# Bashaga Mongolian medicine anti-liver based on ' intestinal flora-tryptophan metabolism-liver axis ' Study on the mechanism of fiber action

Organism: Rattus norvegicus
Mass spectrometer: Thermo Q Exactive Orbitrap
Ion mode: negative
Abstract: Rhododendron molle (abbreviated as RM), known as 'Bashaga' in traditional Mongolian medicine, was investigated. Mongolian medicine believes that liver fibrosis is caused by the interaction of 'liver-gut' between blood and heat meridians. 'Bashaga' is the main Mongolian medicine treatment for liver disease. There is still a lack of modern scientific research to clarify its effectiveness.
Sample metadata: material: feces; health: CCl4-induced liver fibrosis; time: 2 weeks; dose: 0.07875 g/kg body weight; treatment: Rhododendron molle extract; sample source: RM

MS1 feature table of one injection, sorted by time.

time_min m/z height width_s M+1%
6.98 173.9252 2.7e4 15 -
7.02 249.1493 3.3e5 7 -
7.02 517.3165 2.4e5 11 36
7.02 237.2220 2.1e5 7 -
7.02 323.2226 2.0e5 9 -
7.02 345.2104 1.6e5 11 -
7.02 606.1920 1.4e5 9 -
7.02 568.2186 1.4e5 22 -
7.02 263.1651 1.3e5 9 -
7.02 501.3219 1.2e5 15 -
7.02 144.9223 9.3e4 39 -
7.02 343.2487 8.5e4 11 -
7.02 240.9017 7.6e4 20 -
7.02 534.3066 6.7e4 13 -
7.02 247.8921 6.2e4 13 -
7.02 215.8680 5.6e4 15 -
7.02 148.9176 3.1e4 15 -
7.05 549.3442 2.0e5 9 -
7.05 391.2159 1.1e5 11 -
7.05 359.2232 1.1e5 11 -
7.05 341.2334 7.2e4 9 -
7.05 213.8825 7.2e4 48 -
7.05 605.1981 6.2e4 11 -
7.05 192.9581 4.3e4 15 -
7.09 579.2258 3.7e5 9 -
7.09 501.2836 3.1e5 11 18
7.09 565.3347 1.6e5 11 -
7.09 393.2646 1.1e5 13 -
7.09 320.1898 9.8e4 11 -
7.09 451.3064 8.7e4 28 -
7.09 199.8860 5.4e4 26 -
7.09 355.2489 5.0e4 13 -
7.09 500.3122 4.9e4 13 -
7.09 118.9256 4.4e4 13 -
7.09 762.5327 4.0e4 20 -
7.09 760.5177 3.7e4 20 -
7.13 309.2070 2.9e5 9 -
7.13 347.2225 2.2e5 9 -
7.13 469.2958 1.3e5 9 -
7.13 293.2121 1.1e5 7 -
7.13 116.9196 5.8e4 15 -
7.13 128.8768 5.3e4 39 -
7.16 643.3227 2.4e5 13 -
7.20 503.3381 2.7e5 12 -
7.20 465.2174 1.8e5 10 -
7.23 160.0239 5.7e5 12 -
7.23 885.5027 2.1e5 10 -
7.23 511.2723 1.6e5 12 -
7.26 509.2885 5.6e5 10 31
7.26 425.2574 4.9e5 12 -
7.26 474.2078 4.9e5 8 -
7.26 883.5014 2.5e5 10 -
7.26 377.2004 1.8e5 12 -
7.26 489.3585 1.4e5 21 -
7.30 481.1810 5.4e5 12 -
7.30 136.8619 5.1e5 17 -
7.30 135.9697 4.9e5 17 -
7.30 492.2362 4.1e5 10 -
7.30 392.1689 3.9e5 12 -
7.30 508.1996 2.8e5 17 -
7.30 890.5386 2.4e5 12 -
7.30 551.3043 2.4e5 25 -
7.30 505.2646 1.5e5 14 -
7.33 518.1462 5.4e5 8 -
7.33 435.2750 5.1e5 6 -
7.33 517.1551 3.8e5 6 -
7.33 527.2599 3.7e5 17 28
7.33 607.3302 2.3e5 8 -
7.33 197.8890 2.1e5 45 -
7.33 576.1876 2.0e5 8 -
7.33 531.2027 1.6e5 6 -
7.33 427.2447 1.4e5 6 -
7.33 523.3637 1.3e5 85 -
7.37 457.2567 4.5e5 8 -
7.37 603.3427 4.3e5 6 -
7.37 216.8760 4.3e5 39 -
7.37 191.8542 2.5e5 13 -
7.37 559.1970 2.3e5 11 -
7.37 542.3694 2.1e5 9 -
7.37 539.2161 2.1e5 8 -
7.37 483.3120 1.9e5 8 -
7.37 185.8648 1.6e5 11 -
7.37 139.8716 1.2e5 43 -
7.37 519.3323 1.1e5 19 -
7.37 158.8456 1.1e5 11 -
7.37 363.2541 1.1e5 9 -
7.37 552.1079 8.6e4 6 -
7.37 253.1444 7.7e4 6 -
7.37 341.2330 7.2e4 9 -
7.40 199.8488 4.4e5 24 13
7.40 487.3428 3.5e5 11 -
7.40 479.3740 3.2e5 30 -
7.40 186.8968 2.4e5 41 -
7.40 170.8831 2.1e5 39 -
7.40 146.9604 2.0e5 63 -
7.40 176.9612 1.9e5 32 -
7.40 589.2300 1.5e5 11 -
7.40 171.0190 1.2e5 128 -
7.40 393.2660 1.1e5 13 -
7.40 224.8028 1.1e5 11 -
7.40 173.8303 1.1e5 15 -
7.40 212.8840 8.9e4 48 -
7.40 224.8705 7.9e4 11 -
7.40 159.8776 7.8e4 11 -
7.40 613.3784 6.0e4 24 -
7.40 260.7719 4.9e4 13 -
7.44 443.3488 1.9e5 9 -
7.44 495.3324 1.7e5 21 -
7.44 475.3431 1.7e5 82 -
7.44 293.2120 1.2e5 9 -
7.44 222.8736 9.2e4 41 -
7.44 103.9189 8.3e4 37 -
7.44 423.2751 7.2e4 22 -
7.44 328.0520 6.4e4 19 -
7.44 226.8007 5.9e4 48 -
7.44 138.8589 5.4e4 13 -
7.44 335.2228 5.2e4 19 -
7.44 567.3892 4.7e4 28 -
7.44 304.9142 4.0e4 13 -
7.44 341.2058 3.3e4 33 -
7.47 309.2069 4.9e5 15 21
7.47 501.3217 4.8e5 11 39
7.47 540.2945 4.5e5 9 -
7.47 293.2485 3.9e5 11 -
7.47 585.2735 3.1e5 9 -
7.47 591.1798 3.0e5 7 -
7.47 458.3373 3.0e5 11 -
7.47 589.1829 2.5e5 7 -
7.47 581.1886 2.3e5 9 37
7.47 593.1777 1.9e5 7 34
7.47 463.3434 1.7e5 24 37
7.47 584.2439 1.5e5 9 -
7.47 539.2786 1.4e5 9 -
7.47 669.2340 1.2e5 9 -
7.47 568.3672 1.1e5 11 -
7.47 439.2847 1.0e5 7 -
7.47 572.3557 1.0e5 9 -
7.47 433.2955 7.0e4 24 -
7.47 608.2833 6.5e4 13 -
7.47 285.2071 6.0e4 13 -
7.47 326.1875 5.3e4 22 -
7.47 637.4308 4.9e4 24 -
7.47 339.2536 2.8e4 11 -
7.51 601.2466 4.7e5 9 -
7.51 608.2078 3.8e5 9 -
7.51 637.2269 2.7e5 9 -
7.51 574.2155 2.6e5 9 -
7.51 635.2263 2.3e5 9 -
7.51 555.2418 2.1e5 9 -
7.51 591.2914 2.0e5 9 -
7.51 441.3007 1.6e5 9 -
7.51 618.2355 1.5e5 9 -
7.51 626.1862 1.0e5 9 -
7.51 204.9563 1.0e5 46 -
7.51 337.2383 9.1e4 17 -
7.51 341.1955 7.2e4 50 -
7.51 356.0472 6.6e4 50 -
7.51 497.3483 5.1e4 28 -
7.51 215.8798 4.9e4 48 -
7.51 137.8907 4.8e4 22 -
7.51 627.4834 4.2e4 11 -
7.55 379.2852 3.5e5 9 -
7.55 479.3376 3.2e5 30 33
7.55 606.3409 2.6e5 6 -
7.55 638.2781 1.6e5 6 -
7.55 623.3312 1.2e5 9 -
7.55 373.2052 8.2e4 11 -
7.55 491.3008 6.1e4 37 -
7.55 299.2591 5.3e4 15 -
7.55 525.3795 4.6e4 24 -
7.55 190.0138 4.5e4 24 -
7.58 199.8042 5.4e5 82 -
7.58 540.3307 3.7e5 9 -
7.58 209.9484 2.8e5 65 -
7.58 222.8293 1.3e5 87 -
7.58 423.2964 1.1e5 9 -
7.58 457.2966 9.2e4 15 -
7.58 259.8161 8.0e4 83 -
7.58 144.9421 5.8e4 48 -
7.58 362.8752 5.5e4 67 -
7.58 149.9119 4.4e4 41 -
7.58 262.7687 4.2e4 22 -
7.58 166.0217 4.2e4 17 -
7.62 124.8899 2.5e5 63 -
7.62 191.9454 2.5e5 65 -
7.62 225.9260 1.8e5 50 -
7.62 580.3676 7.1e4 11 -
7.62 240.9017 6.8e4 65 -
7.62 461.2911 6.4e4 17 -
7.62 511.3276 6.2e4 15 -
7.62 195.1382 6.2e4 37 -
7.62 307.8559 5.6e4 54 -
7.62 389.2371 5.4e4 9 -
7.62 164.9263 4.9e4 46 -
7.62 166.8907 4.2e4 37 -
7.62 705.4332 3.8e4 28 -
7.62 175.9678 3.1e4 37 -
7.66 195.9052 3.7e5 43 -
7.66 224.9082 2.2e5 43 -
7.66 277.1443 2.1e5 9 -
